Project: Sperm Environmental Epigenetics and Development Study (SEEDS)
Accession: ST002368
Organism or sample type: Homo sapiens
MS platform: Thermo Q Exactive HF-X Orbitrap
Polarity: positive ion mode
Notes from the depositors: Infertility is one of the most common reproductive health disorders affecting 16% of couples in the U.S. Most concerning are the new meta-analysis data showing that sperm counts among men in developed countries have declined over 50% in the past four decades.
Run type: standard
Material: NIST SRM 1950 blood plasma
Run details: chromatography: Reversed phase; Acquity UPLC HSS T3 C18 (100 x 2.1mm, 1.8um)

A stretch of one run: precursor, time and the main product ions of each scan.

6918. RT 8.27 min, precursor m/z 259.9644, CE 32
[
72.9380 | 8
90.9472 | 12
102.0899 | 7
167.9176 | 25
168.9252 | 84
183.9130 | 58
185.9281 | 76
186.9338 | 25
201.9238 | 14
203.9391 | 94
213.9204 | 25
213.9594 | 100
219.8725 | 22
227.9362 | 30
227.9798 | 16
231.9711 | 64
]

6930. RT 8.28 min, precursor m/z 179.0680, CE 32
[
72.9374 | 34
84.9597 | 100
86.9541 | 13
90.9481 | 32
102.9477 | 12
102.9699 | 29
104.9633 | 39
104.9845 | 32
116.9634 | 29
118.9434 | 21
132.9586 | 61
132.9797 | 53
133.0176 | 20
146.9738 | 25
150.9680 | 21
161.0122 | 62
164.9847 | 16
179.0658 | 59
]

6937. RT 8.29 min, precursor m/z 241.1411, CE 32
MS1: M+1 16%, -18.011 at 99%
[
55.9349 | 7
84.9601 | 7
105.0337 | 34
153.9936 | 5
165.9016 | 6
177.0886 | 39
183.9123 | 100
185.9263 | 6
196.9194 | 7
201.9227 | 27
209.1146 | 81
211.0267 | 10
219.9354 | 7
226.9193 | 8
227.0225 | 24
227.9381 | 29
229.0005 | 26
229.9206 | 9
]

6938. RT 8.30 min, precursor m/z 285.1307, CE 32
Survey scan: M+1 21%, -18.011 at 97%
[
55.0285 | 28
84.9600 | 100
136.8722 | 25
197.0777 | 31
238.8714 | 44
242.9262 | 27
253.0134 | 47
256.8847 | 62
271.0226 | 45
285.1320 | 91
]

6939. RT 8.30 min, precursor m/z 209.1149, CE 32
[
72.9376 | 8
84.9597 | 57
90.9477 | 11
99.0798 | 6
111.9873 | 5
114.9834 | 10
130.9791 | 13
132.9947 | 19
144.9812 | 8
148.9896 | 12
158.9731 | 21
162.9962 | 8
176.9840 | 83
177.0880 | 57
191.0683 | 5
194.9963 | 9
197.9296 | 7
209.1152 | 100
]

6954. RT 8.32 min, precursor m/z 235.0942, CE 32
[
57.0698 | 44
76.9009 | 41
76.9718 | 44
84.9598 | 75
102.0550 | 51
163.0264 | 52
179.1058 | 69
188.9689 | 100
189.0459 | 79
190.9718 | 58
207.0555 | 93
220.9056 | 64
220.9847 | 72
]

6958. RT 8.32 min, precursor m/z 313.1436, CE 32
[
80.9488 | 4
91.0545 | 25
149.0242 | 14
159.0139 | 3
181.0831 | 3
265.0176 | 5
266.9962 | 3
281.0509 | 20
283.0312 | 12
297.0459 | 6
299.0616 | 100
]

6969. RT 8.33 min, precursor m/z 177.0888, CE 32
[
72.9371 | 4
84.9598 | 100
90.9481 | 4
98.9867 | 7
100.9580 | 10
102.9704 | 8
114.9843 | 3
116.9979 | 3
130.9798 | 8
131.0025 | 4
132.9945 | 8
144.9492 | 2
144.9948 | 7
148.9898 | 4
149.0140 | 3
158.9753 | 4
162.9616 | 3
163.0010 | 5
]

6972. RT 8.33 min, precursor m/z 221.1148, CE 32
[
84.9599 | 35
90.9761 | 19
161.0137 | 29
163.0045 | 18
175.0049 | 13
175.1121 | 10
179.0207 | 7
189.0063 | 8
207.0119 | 16
221.1184 | 100
]

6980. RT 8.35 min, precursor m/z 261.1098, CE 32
[
84.9600 | 100
135.0132 | 76
153.0241 | 55
168.9246 | 32
186.9300 | 44
201.0445 | 64
203.9383 | 41
214.9610 | 41
215.0598 | 34
229.0804 | 42
247.0269 | 38
]

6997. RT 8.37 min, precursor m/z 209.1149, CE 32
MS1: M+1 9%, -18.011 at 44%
[
72.9373 | 9
84.9596 | 47
90.9476 | 7
94.9812 | 3
99.0801 | 4
114.9847 | 6
130.9796 | 13
131.0016 | 5
132.9953 | 13
144.9821 | 6
148.9905 | 11
158.9735 | 16
162.9941 | 5
176.9841 | 55
177.0886 | 100
194.9947 | 5
196.9195 | 3
209.1163 | 89
]

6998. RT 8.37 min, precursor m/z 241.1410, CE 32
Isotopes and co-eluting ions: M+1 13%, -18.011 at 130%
[
55.9348 | 3
84.9600 | 5
105.0337 | 11
177.0887 | 43
183.9123 | 44
185.9275 | 3
196.9175 | 5
201.9223 | 19
209.1150 | 100
210.9888 | 3
211.0289 | 3
226.0461 | 3
226.9219 | 5
227.0246 | 10
227.9384 | 15
229.0012 | 18
229.9175 | 5
241.1435 | 51
]

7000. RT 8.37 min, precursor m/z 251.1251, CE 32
[
84.9593 | 9
84.9778 | 4
98.9842 | 12
161.0116 | 6
173.0110 | 10
174.9543 | 9
188.9699 | 54
192.9645 | 8
193.0809 | 7
202.9850 | 8
206.9797 | 97
218.9795 | 46
220.9953 | 8
236.9439 | 4
236.9914 | 65
251.1288 | 100
]

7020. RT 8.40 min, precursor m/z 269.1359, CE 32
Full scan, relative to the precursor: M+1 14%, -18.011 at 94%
[
57.0037 | 5
82.9452 | 5
84.9598 | 8
109.8516 | 5
222.9018 | 6
240.9096 | 6
241.0585 | 8
269.1390 | 100
]

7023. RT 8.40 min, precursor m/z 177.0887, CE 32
[
72.9373 | 4
84.9598 | 100
90.9481 | 4
98.9868 | 6
100.9581 | 11
102.9704 | 8
114.9838 | 3
116.9997 | 3
130.9797 | 8
131.0020 | 3
132.9948 | 6
144.9958 | 5
145.0342 | 3
148.9897 | 3
149.0141 | 3
158.9737 | 3
162.9606 | 3
163.0023 | 4
]

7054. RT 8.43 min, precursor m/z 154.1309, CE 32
[
80.9929 | 4
89.9066 | 14
90.9034 | 55
90.9476 | 6
95.0086 | 9
99.0030 | 8
106.9434 | 11
108.9141 | 5
108.9593 | 11
109.1009 | 4
113.0191 | 100
121.9321 | 6
122.9295 | 42
123.0032 | 12
127.0347 | 6
139.9439 | 4
140.9403 | 39
141.0137 | 52
]

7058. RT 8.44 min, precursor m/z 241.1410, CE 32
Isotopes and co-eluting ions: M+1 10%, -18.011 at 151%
[
55.9349 | 9
84.9596 | 8
105.0333 | 18
120.0095 | 5
168.9241 | 5
177.0889 | 46
182.9406 | 5
183.9124 | 76
196.9201 | 7
201.9235 | 26
203.9382 | 6
209.1148 | 100
219.9350 | 6
226.9207 | 7
227.0198 | 24
227.9383 | 24
229.0013 | 32
229.9156 | 7
]

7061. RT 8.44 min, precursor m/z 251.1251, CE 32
[
71.1033 | 6
84.9598 | 10
98.9843 | 11
174.9537 | 13
188.9691 | 60
192.9626 | 13
203.7632 | 5
204.9669 | 10
206.9806 | 100
218.9801 | 47
220.9937 | 13
236.9483 | 7
236.9916 | 61
]

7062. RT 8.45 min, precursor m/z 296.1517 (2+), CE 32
[
73.0472 | 3
73.4856 | 3
177.8656 | 8
195.8751 | 9
201.8654 | 7
213.8877 | 7
225.8840 | 7
251.8638 | 7
263.9040 | 8
269.8751 | 4
281.0536 | 12
281.9128 | 21
283.0309 | 11
296.1524 | 100
299.0625 | 51
503.8978 | 3
569.3152 | 81
570.3128 | 22
]

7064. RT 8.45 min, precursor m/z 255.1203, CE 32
[
84.9598 | 23
123.0426 | 5
139.0730 | 8
160.8987 | 6
171.0323 | 5
189.0436 | 7
196.9211 | 9
198.9293 | 6
210.9345 | 5
214.9239 | 7
223.0620 | 9
225.0444 | 12
227.0266 | 19
240.9366 | 32
241.0378 | 17
241.0847 | 8
241.9512 | 6
255.1205 | 100
]

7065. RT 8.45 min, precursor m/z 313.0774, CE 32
[
91.0541 | 26
149.0236 | 14
201.0372 | 3
222.1102 | 4
265.0219 | 6
265.1517 | 7
267.0003 | 3
281.0545 | 21
283.0303 | 14
297.0418 | 5
299.0616 | 100
]

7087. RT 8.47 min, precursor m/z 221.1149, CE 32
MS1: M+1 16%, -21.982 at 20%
[
84.9597 | 16
90.9772 | 10
104.1072 | 3
118.9792 | 5
144.9942 | 7
158.9934 | 4
160.9880 | 4
161.0138 | 12
163.0067 | 13
175.0058 | 4
179.0239 | 4
188.9719 | 4
189.0446 | 4
221.1168 | 100
]

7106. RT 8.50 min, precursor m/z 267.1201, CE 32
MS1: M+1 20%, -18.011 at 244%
[
84.9602 | 50
113.5433 | 45
206.3496 | 44
207.0987 | 100
239.6938 | 49
]

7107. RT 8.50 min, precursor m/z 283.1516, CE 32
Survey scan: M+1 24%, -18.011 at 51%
[
84.9596 | 30
89.0606 | 14
250.9660 | 16
254.8759 | 19
268.9833 | 18
283.1503 | 100
]

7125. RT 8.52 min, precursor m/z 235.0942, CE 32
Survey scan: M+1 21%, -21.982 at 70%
[
57.0699 | 3
80.9497 | 3
84.9594 | 7
100.0390 | 4
130.9795 | 3
163.0279 | 5
174.8998 | 4
188.9691 | 4
189.0455 | 6
190.9710 | 4
202.9800 | 4
207.0548 | 10
220.9065 | 5
220.9863 | 6
235.0907 | 100
]

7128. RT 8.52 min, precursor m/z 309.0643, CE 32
[
59.9794 | 9
72.9377 | 19
190.8734 | 40
206.8674 | 20
208.8840 | 59
218.8691 | 23
220.8848 | 11
226.8954 | 15
233.0510 | 42
236.8808 | 25
251.0575 | 100
262.8898 | 46
269.0712 | 16
277.0393 | 16
295.0472 | 56
]

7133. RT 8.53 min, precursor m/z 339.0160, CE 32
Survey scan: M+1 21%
[
50.0038 | 18
278.9944 | 100
322.9539 | 31
]

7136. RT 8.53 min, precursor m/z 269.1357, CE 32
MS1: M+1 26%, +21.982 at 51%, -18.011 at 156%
[
84.9600 | 22
139.0723 | 12
173.0479 | 11
204.8892 | 12
241.0750 | 11
269.1393 | 100
]

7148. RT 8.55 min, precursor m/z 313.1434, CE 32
[
57.0704 | 3
91.0546 | 27
149.0237 | 16
265.0215 | 7
267.0029 | 3
281.0480 | 22
283.0323 | 12
296.9479 | 4
297.0478 | 4
299.0622 | 100
]

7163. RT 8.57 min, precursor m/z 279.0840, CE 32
[
84.9597 | 22
149.0233 | 100
158.9282 | 9
190.8738 | 17
208.8831 | 39
219.1014 | 12
226.8940 | 15
232.9282 | 32
233.0721 | 13
235.0152 | 10
236.8795 | 21
264.8784 | 29
]

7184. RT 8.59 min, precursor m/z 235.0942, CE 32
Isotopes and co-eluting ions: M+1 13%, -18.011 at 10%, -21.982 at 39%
[
79.9595 | 32
81.0315 | 35
84.9597 | 100
163.0276 | 39
188.9667 | 57
189.0449 | 74
202.9830 | 54
207.0551 | 73
220.9070 | 55
220.9880 | 76
]

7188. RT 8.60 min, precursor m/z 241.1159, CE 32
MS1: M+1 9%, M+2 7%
[
84.9598 | 5
105.0344 | 10
105.0484 | 2
177.0882 | 3
180.0986 | 3
181.0455 | 2
183.9121 | 33
201.9205 | 12
209.1146 | 12
211.0263 | 3
212.9844 | 3
219.9310 | 2
226.9177 | 2
227.0219 | 12
227.9365 | 11
229.0012 | 13
229.9151 | 2
241.1149 | 100
]

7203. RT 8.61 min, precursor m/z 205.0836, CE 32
[
83.9298 | 7
84.9603 | 9
102.9482 | 7
127.9561 | 22
144.9585 | 7
145.9667 | 33
149.0238 | 9
158.9686 | 7
159.9465 | 18
163.9771 | 13
172.9859 | 26
176.9808 | 7
177.0426 | 6
177.9560 | 43
187.0024 | 7
190.9966 | 100
191.9716 | 43
205.0849 | 21
]

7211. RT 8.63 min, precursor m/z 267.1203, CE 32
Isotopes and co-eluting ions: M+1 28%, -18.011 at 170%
[
60.7372 | 62
84.9598 | 100
]

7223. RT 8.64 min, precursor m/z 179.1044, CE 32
[
72.9371 | 42
84.9596 | 100
86.9535 | 15
90.9477 | 37
102.9702 | 25
104.9629 | 36
104.9848 | 31
115.0068 | 13
116.9629 | 29
118.9435 | 22
132.9580 | 81
132.9795 | 71
133.0161 | 31
146.9730 | 24
150.9672 | 24
161.0120 | 70
164.9848 | 15
179.1082 | 18
]

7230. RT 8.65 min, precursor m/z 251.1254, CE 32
[
72.9712 | 8
84.9590 | 8
98.9850 | 13
123.0416 | 14
173.0116 | 10
174.9528 | 8
188.9695 | 68
191.0686 | 11
191.1049 | 15
192.9650 | 10
204.9654 | 14
206.9802 | 100
218.9813 | 55
220.9474 | 10
220.9957 | 11
222.9738 | 9
232.9989 | 9
236.9915 | 74
]

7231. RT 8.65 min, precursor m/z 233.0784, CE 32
[
56.9651 | 6
84.9598 | 25
99.0803 | 10
100.9908 | 9
155.0379 | 28
156.9914 | 6
171.0058 | 7
173.0485 | 76
175.0009 | 9
183.0338 | 7
187.0009 | 12
189.0162 | 21
191.0587 | 16
201.0457 | 100
202.9850 | 5
205.0130 | 31
219.0227 | 55
233.0767 | 12
]

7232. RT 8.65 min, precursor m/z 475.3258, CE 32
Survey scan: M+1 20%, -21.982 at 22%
[
168.1275 | 1
169.8149 | 1
302.7885 | 1
475.3259 | 100
]

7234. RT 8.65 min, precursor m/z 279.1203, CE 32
[
72.9374 | 17
80.9486 | 12
84.9600 | 27
149.0233 | 100
190.8730 | 21
208.8841 | 47
226.8941 | 11
232.9271 | 25
233.0692 | 14
236.8774 | 26
264.8735 | 21
]

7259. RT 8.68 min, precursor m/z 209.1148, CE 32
[
72.9372 | 12
84.9596 | 70
90.9479 | 7
99.0810 | 11
102.9485 | 7
114.9848 | 18
116.9639 | 9
130.9794 | 22
131.0023 | 7
132.9945 | 22
144.9800 | 12
148.9911 | 14
158.9730 | 27
162.9933 | 7
176.9842 | 100
177.0876 | 8
179.9182 | 7
194.9908 | 10
]

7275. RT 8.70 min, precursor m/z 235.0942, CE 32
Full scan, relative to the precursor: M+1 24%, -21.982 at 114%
[
62.9999 | 18
64.9967 | 18
84.9600 | 27
98.9756 | 11
109.0050 | 96
116.0878 | 9
145.0178 | 12
163.0276 | 11
170.9560 | 12
170.9985 | 29
172.9968 | 29
188.9685 | 16
202.9805 | 15
207.0543 | 29
220.9852 | 24
235.0948 | 100
]

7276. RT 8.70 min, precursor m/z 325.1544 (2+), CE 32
[
57.3878 | 4
62.3317 | 4
87.1157 | 4
114.7043 | 4
183.1010 | 6
186.6144 | 4
196.5302 | 5
202.8743 | 9
218.8683 | 8
220.8835 | 8
290.9591 | 6
296.9531 | 9
314.9615 | 7
325.1551 | 100
569.3110 | 8
627.3116 | 21
628.3080 | 5
]

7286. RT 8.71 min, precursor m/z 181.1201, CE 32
[
71.9296 | 3
72.9376 | 4
84.9598 | 100
89.9400 | 5
90.9476 | 5
102.9478 | 9
102.9699 | 6
104.9636 | 6
105.9349 | 7
106.9925 | 3
111.0236 | 3
116.9861 | 15
121.0077 | 6
134.9972 | 5
139.0186 | 5
149.0244 | 6
149.9607 | 6
163.0371 | 4
]

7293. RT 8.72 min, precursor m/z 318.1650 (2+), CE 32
[
84.9591 | 1
202.8748 | 3
218.8669 | 4
220.8838 | 5
304.9374 | 2
318.1643 | 100
322.9539 | 5
613.3403 | 37
614.3436 | 11
]

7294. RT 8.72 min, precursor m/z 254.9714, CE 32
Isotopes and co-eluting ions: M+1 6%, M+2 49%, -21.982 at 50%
[
80.9480 | 18
84.9595 | 52
102.9695 | 14
139.0726 | 24
198.9280 | 14
212.9442 | 16
223.0619 | 26
225.0447 | 24
227.0219 | 28
240.9384 | 100
241.0389 | 55
254.9737 | 31
]

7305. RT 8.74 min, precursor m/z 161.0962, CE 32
[
56.9424 | 5
56.9650 | 13
72.9369 | 7
84.9597 | 100
96.9377 | 39
100.1120 | 9
102.9485 | 5
102.9700 | 6
103.9391 | 12
114.9483 | 19
115.0138 | 16
127.0344 | 9
129.0303 | 18
132.9572 | 20
133.0169 | 23
146.9722 | 25
159.0152 | 6
161.0979 | 6
]

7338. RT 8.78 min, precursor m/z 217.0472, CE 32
[
58.9608 | 8
70.9581 | 16
72.9375 | 10
99.0806 | 93
126.9843 | 15
130.9796 | 9
144.9973 | 10
160.9166 | 13
171.0127 | 13
174.9329 | 16
185.0052 | 19
186.9687 | 26
188.9673 | 7
189.0222 | 100
199.0205 | 7
202.9642 | 54
203.0168 | 55
217.0432 | 15
]

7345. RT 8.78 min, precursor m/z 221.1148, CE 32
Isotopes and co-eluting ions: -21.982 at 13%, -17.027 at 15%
[
84.9600 | 14
90.9767 | 7
98.0195 | 2
118.9800 | 3
144.9945 | 3
146.9767 | 2
158.9977 | 2
161.0157 | 12
163.0054 | 11
175.0054 | 7
179.0233 | 4
207.0139 | 4
221.1156 | 100
]

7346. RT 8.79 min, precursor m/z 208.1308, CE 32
[
55.9347 | 26
72.9377 | 32
84.9597 | 18
89.9398 | 17
90.9481 | 31
102.9480 | 30
104.9636 | 20
107.9500 | 15
131.9503 | 15
135.9457 | 13
147.9659 | 20
149.9611 | 20
157.9670 | 33
175.9794 | 28
176.9845 | 33
179.9551 | 28
193.9724 | 22
208.1326 | 100
]

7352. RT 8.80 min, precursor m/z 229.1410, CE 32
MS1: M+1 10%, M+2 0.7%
[
169.9255 | 1
229.1411 | 100
]

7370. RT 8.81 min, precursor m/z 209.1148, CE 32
[
72.9375 | 6
84.9597 | 73
90.9476 | 14
99.0804 | 8
102.9703 | 7
114.9846 | 18
118.9427 | 9
118.9798 | 7
130.9789 | 27
132.9953 | 21
144.9852 | 9
148.9915 | 13
158.9725 | 26
162.9931 | 10
176.9841 | 100
177.0573 | 6
194.9952 | 8
209.1175 | 71
]

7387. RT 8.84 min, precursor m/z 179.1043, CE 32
[
56.9426 | 16
72.9372 | 42
74.9528 | 13
84.9597 | 100
90.9479 | 36
102.9703 | 27
104.9634 | 45
104.9845 | 37
116.9631 | 33
118.9423 | 19
132.9582 | 80
132.9797 | 66
133.0156 | 25
146.9733 | 32
150.9677 | 22
161.0122 | 57
164.9846 | 21
179.1073 | 27
]

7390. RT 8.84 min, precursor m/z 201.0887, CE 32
[
56.9650 | 10
84.9598 | 27
99.0805 | 9
100.9910 | 14
106.9436 | 8
108.9595 | 16
115.0067 | 5
124.9567 | 3
127.0070 | 4
136.9544 | 7
154.9647 | 17
155.0382 | 22
159.0132 | 22
168.9534 | 4
173.0488 | 100
186.9641 | 3
187.0213 | 7
191.0591 | 24
]

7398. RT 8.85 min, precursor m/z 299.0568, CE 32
[
84.9600 | 16
136.9325 | 4
164.9631 | 7
182.9738 | 9
192.9944 | 18
200.9843 | 5
211.0044 | 47
211.0475 | 4
228.9637 | 5
229.0149 | 100
247.0264 | 24
257.0118 | 10
267.0320 | 30
281.0494 | 15
283.0360 | 11
285.0400 | 66
285.8625 | 5
299.0608 | 78
]

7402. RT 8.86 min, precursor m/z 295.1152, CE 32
[
84.9599 | 78
174.9005 | 31
177.8638 | 30
190.8732 | 62
195.8751 | 33
201.8626 | 24
208.8827 | 91
218.8682 | 38
225.8829 | 27
236.8776 | 100
248.9026 | 62
250.8931 | 78
254.8892 | 38
262.8930 | 26
263.0605 | 46
268.9030 | 58
281.9122 | 43
295.1186 | 74
]

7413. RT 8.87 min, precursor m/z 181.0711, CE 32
[
84.9597 | 100
88.9522 | 2
102.9478 | 3
102.9703 | 5
104.9639 | 2
105.9345 | 3
106.9927 | 3
111.0238 | 3
116.9859 | 14
121.0080 | 5
134.9956 | 5
139.0177 | 5
149.0252 | 4
149.0464 | 3
149.9620 | 3
163.0383 | 2
163.0638 | 6
181.0710 | 11
]

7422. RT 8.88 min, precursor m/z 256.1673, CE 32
[
74.0965 | 64
84.9603 | 45
168.9257 | 24
182.9071 | 12
185.9302 | 14
186.9366 | 16
196.9212 | 92
197.9282 | 14
203.9387 | 28
209.9281 | 14
214.9309 | 38
216.9142 | 22
223.9475 | 13
224.9203 | 28
227.9373 | 18
241.9562 | 55
242.0389 | 12
242.9286 | 100
]

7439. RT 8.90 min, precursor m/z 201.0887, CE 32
[
56.9650 | 11
84.9598 | 27
93.9351 | 3
99.0807 | 8
100.9912 | 14
106.9437 | 9
108.9593 | 17
115.0074 | 4
127.0069 | 4
136.9532 | 6
154.9653 | 16
155.0382 | 22
159.0135 | 24
168.9525 | 3
173.0488 | 100
183.0310 | 3
187.0189 | 7
191.0591 | 25
]

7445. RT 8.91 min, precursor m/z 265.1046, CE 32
[
68.9133 | 17
84.9599 | 65
176.9017 | 23
190.9864 | 25
202.9859 | 65
205.0837 | 53
208.8836 | 30
220.9975 | 100
227.9509 | 22
232.9980 | 54
237.0312 | 32
237.9068 | 39
251.0063 | 47
]

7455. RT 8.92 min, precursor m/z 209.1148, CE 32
[
72.9376 | 4
84.9597 | 24
90.9481 | 4
114.9843 | 4
118.9417 | 3
130.9793 | 7
131.0008 | 3
132.9948 | 7
144.9825 | 5
148.0528 | 4
148.9905 | 4
158.9741 | 8
162.9919 | 4
163.0758 | 15
176.9843 | 26
191.0705 | 100
191.1034 | 5
209.1183 | 21
]

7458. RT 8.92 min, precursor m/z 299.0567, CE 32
[
84.9593 | 4
91.0571 | 4
192.9954 | 5
211.0041 | 11
229.0155 | 22
247.0219 | 5
254.8489 | 5
265.0161 | 6
267.0246 | 7
270.9073 | 4
281.0496 | 18
283.0375 | 15
285.0363 | 27
285.8613 | 7
287.0253 | 3
299.0607 | 100
]

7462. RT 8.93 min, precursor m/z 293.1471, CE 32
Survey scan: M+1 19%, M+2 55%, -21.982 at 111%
[
84.9597 | 34
151.0478 | 13
152.0337 | 13
163.0736 | 26
169.0578 | 13
174.9016 | 11
197.0809 | 100
218.8696 | 16
220.8814 | 19
233.1134 | 15
246.9052 | 14
248.8995 | 42
261.9101 | 14
264.8258 | 23
266.9037 | 14
275.1277 | 16
276.1193 | 19
279.9164 | 16
]

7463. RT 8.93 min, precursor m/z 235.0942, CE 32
[
72.9473 | 31
84.9593 | 92
145.0186 | 38
170.9581 | 35
177.0869 | 34
179.1101 | 48
189.0429 | 66
202.9848 | 47
207.0540 | 100
209.1118 | 32
220.9041 | 63
220.9839 | 62
221.0740 | 60
]

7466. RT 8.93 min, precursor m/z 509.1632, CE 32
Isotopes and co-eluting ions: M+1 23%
[
195.7673 | 11
333.1282 | 100
361.0038 | 11
448.3322 | 13
]

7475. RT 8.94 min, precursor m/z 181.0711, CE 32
[
84.9598 | 100
102.9479 | 3
102.9702 | 6
104.9634 | 2
105.9355 | 3
106.9925 | 3
111.0231 | 3
116.9861 | 15
121.0078 | 6
134.9960 | 5
139.0181 | 5
149.0232 | 4
149.0460 | 4
149.9621 | 2
163.0379 | 3
163.0631 | 9
167.0557 | 2
181.0709 | 14
]

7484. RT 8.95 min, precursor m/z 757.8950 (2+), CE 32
[
110.0713 | 100
263.1382 | 86
287.1494 | 31
310.1396 | 21
527.7413 | 19
577.2719 | 25
577.7683 | 22
692.4062 | 20
757.8855 | 98
783.4425 | 40
783.9451 | 21
877.1109 | 21
922.4705 | 20
938.0059 | 59
938.5059 | 73
938.9854 | 34
988.0067 | 18
1094.0750 | 18
]

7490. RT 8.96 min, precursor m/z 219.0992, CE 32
[
84.9598 | 10
99.0807 | 6
155.0374 | 4
156.9918 | 9
158.9947 | 7
161.0102 | 16
172.9852 | 4
173.0117 | 11
173.0490 | 16
175.0014 | 14
187.0017 | 30
188.9699 | 4
190.9955 | 15
191.0568 | 10
201.0468 | 14
205.0122 | 100
206.9805 | 6
219.1018 | 13
]

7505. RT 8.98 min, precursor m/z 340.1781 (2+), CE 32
[
53.8543 | 1
54.9197 | 1
65.3212 | 1
85.0396 | 1
85.2811 | 1
100.1124 | 1
114.0915 | 3
210.0361 | 2
218.8649 | 1
221.1075 | 5
253.0204 | 2
253.0800 | 37
279.0953 | 5
340.1748 | 100
358.6929 | 1
657.3696 | 18
658.3627 | 4
]

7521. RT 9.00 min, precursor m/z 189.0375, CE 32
[
84.9596 | 14
92.9015 | 2
124.9281 | 13
130.0652 | 100
142.9390 | 9
174.9949 | 3
]

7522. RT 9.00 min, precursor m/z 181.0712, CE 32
[
84.9598 | 100
88.9523 | 3
102.9484 | 3
102.9701 | 7
104.9625 | 3
105.9349 | 3
106.9929 | 4
111.0235 | 3
116.9860 | 15
121.0080 | 6
134.9972 | 6
139.0187 | 5
149.0023 | 2
149.0244 | 5
149.0443 | 4
149.9614 | 2
163.0627 | 9
181.0708 | 15
]

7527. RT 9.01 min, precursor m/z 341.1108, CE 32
[
222.1109 | 13
253.0795 | 30
254.0821 | 68
279.1117 | 39
280.0963 | 14
323.1002 | 100
]

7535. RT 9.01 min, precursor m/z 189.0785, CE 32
[
84.9599 | 12
124.9286 | 9
130.0653 | 100
142.9390 | 8
172.0771 | 4
189.0778 | 10
]

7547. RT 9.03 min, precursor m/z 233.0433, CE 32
[
84.9594 | 22
99.0807 | 8
155.0382 | 55
156.9930 | 11
171.0070 | 16
173.0482 | 70
183.0338 | 12
187.0003 | 16
189.0145 | 12
191.0591 | 7
201.0073 | 13
201.0475 | 100
205.0135 | 23
219.0228 | 41
220.9946 | 11
]

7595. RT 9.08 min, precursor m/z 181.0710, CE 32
[
84.9597 | 100
102.9479 | 3
102.9704 | 5
104.9640 | 2
105.9351 | 3
106.9927 | 3
111.0228 | 3
116.9863 | 15
121.0079 | 6
134.9971 | 5
139.0184 | 5
148.9986 | 2
149.0250 | 5
149.9622 | 2
163.0635 | 6
181.0707 | 13
]
